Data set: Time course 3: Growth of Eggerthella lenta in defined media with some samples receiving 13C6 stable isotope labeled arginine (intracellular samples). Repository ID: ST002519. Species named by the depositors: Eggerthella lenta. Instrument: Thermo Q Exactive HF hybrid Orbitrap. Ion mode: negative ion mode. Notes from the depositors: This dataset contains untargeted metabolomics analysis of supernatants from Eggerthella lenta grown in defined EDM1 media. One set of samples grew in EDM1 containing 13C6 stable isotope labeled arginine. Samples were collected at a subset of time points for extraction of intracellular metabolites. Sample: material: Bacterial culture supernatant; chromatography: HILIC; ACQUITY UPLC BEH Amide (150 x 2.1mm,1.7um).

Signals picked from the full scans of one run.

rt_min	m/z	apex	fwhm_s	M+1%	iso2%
10.83	226.9012	7.3e3	20	-	-
10.87	240.9112	8.6e3	38	-	-
10.87	100.9050	7.9e3	5	-	-
10.90	257.9138	1.9e4	44	-	-
10.90	434.8721	7.3e3	4	-	-
10.90	232.8590	7.3e3	25	-	-
10.91	239.9032	6.6e4	46	-	-
10.91	202.9291	6.2e4	71	-	-
10.91	174.9130	1.6e4	13	-	-
10.91	148.9103	1.0e4	12	-	-
10.91	174.9466	9.8e3	3	-	-
10.91	116.9530	9.7e3	8	-	-
10.91	128.0088	8.6e3	24	-	-
10.91	190.8801	7.3e3	39	-	-
10.92	61.9792	2.0e4	12	-	-
10.92	145.9311	1.4e4	21	-	-
10.92	116.9961	1.4e4	24	-	-
10.92	212.0176	1.4e4	13	-	-
10.92	112.9637	1.2e4	25	-	-
10.92	146.9583	9.6e3	31	-	-
10.92	163.9415	7.5e3	9	-	-
10.95	119.0234	8.8e3	5	-	-
10.95	181.8976	8.8e3	10	-	-
10.98	116.9518	1.4e4	34	-	-
10.99	116.9215	5.6e4	5	-	-
10.99	91.0194	4.9e4	7	-	-
10.99	146.9987	2.2e4	28	-	-
10.99	61.9970	2.0e4	15	-	-
10.99	190.9765	8.5e3	15	-	-
11.00	236.9297	1.6e4	30	-	-
11.01	87.0088	3.9e4	85	-	-
11.03	117.0214	1.2e4	30	-	-
11.03	112.9885	1.2e4	6	-	-
11.03	203.9291	8.3e3	36	-	-
11.03	116.9308	7.6e3	17	-	-
11.03	214.0810	7.2e3	38	-	-
11.04	174.9143	1.1e4	20	-	-
11.04	212.0635	9.9e3	23	-	-
11.04	115.8979	8.6e3	19	-	-
11.04	173.8850	7.2e3	21	-	-
11.05	116.0586	9.1e3	20	-	-
11.05	128.0625	8.1e3	21	-	-
11.07	146.9687	1.6e4	6	-	-
11.07	117.0429	1.4e4	6	-	-
11.07	113.0079	1.3e4	14	-	-
11.07	180.8622	1.1e4	48	-	-
11.07	299.9193	1.0e4	10	-	-
11.07	246.8646	8.0e3	6	-	-
11.08	92.0255	8.7e3	17	-	-
11.08	128.0614	8.4e3	30	-	-
11.08	308.8642	7.1e3	18	-	-
11.09	170.8333	5.1e4	54	-	-
11.09	100.9049	8.1e3	11	-	-
11.09	292.8703	7.6e3	48	-	-
11.09	247.8854	7.4e3	20	-	-
11.11	61.9866	8.8e3	17	-	-
11.12	143.0350	7.6e3	28	-	-
11.15	125.8732	3.7e4	49	-	-
11.15	223.9022	1.5e4	64	-	-
11.15	146.9727	1.4e4	19	-	-
11.15	116.0123	1.1e4	41	-	-
11.15	116.9055	1.0e4	35	-	-
11.16	174.8288	1.2e4	25	-	-
11.16	196.8534	7.2e3	19	-	-
11.21	134.8752	1.1e4	59	-	-
11.24	168.8363	3.4e4	35	-	-
11.24	100.9050	1.0e4	14	-	-
11.24	112.9888	9.1e3	9	-	-
11.24	143.9156	7.4e3	8	-	-
11.25	172.8303	2.6e4	36	-	-
11.25	61.9870	1.4e4	6	-	-
11.25	201.8480	9.5e3	28	-	-
11.29	191.9285	9.1e3	10	-	-
11.33	128.0618	7.7e3	33	-	-
11.33	214.8926	7.7e3	32	-	-
11.33	112.9646	7.5e3	6	-	-
11.33	237.9305	7.5e3	43	-	-
11.33	263.8557	7.4e3	23	-	-
11.33	157.0983	7.1e3	36	-	-
11.34	146.9985	2.4e4	10	-	-
11.34	61.9972	2.2e4	10	-	-
11.34	212.1309	1.4e4	9	-	-
11.34	117.0424	1.4e4	11	-	-
11.34	113.0077	1.2e4	11	-	-
11.34	136.8722	1.0e4	58	-	-
11.34	116.0582	1.0e4	16	-	-
11.34	190.9768	9.1e3	11	-	-
11.36	125.8732	3.7e4	26	-	-
11.36	141.8680	1.9e4	19	-	-
11.36	91.0003	1.8e4	7	-	-
11.36	163.9136	7.2e3	9	-	-
11.37	388.8422	7.8e3	19	-	-
11.37	155.0463	7.8e3	7	-	-
11.37	150.0019	7.4e3	23	-	-
11.38	146.9719	1.8e4	6	-	-
11.38	116.0372	7.6e3	17	-	-
11.41	146.9697	1.8e4	8	-	-
11.41	112.9632	1.3e4	21	-	-
11.44	190.8792	8.1e3	19	-	-
11.45	100.9049	1.0e4	13	-	-
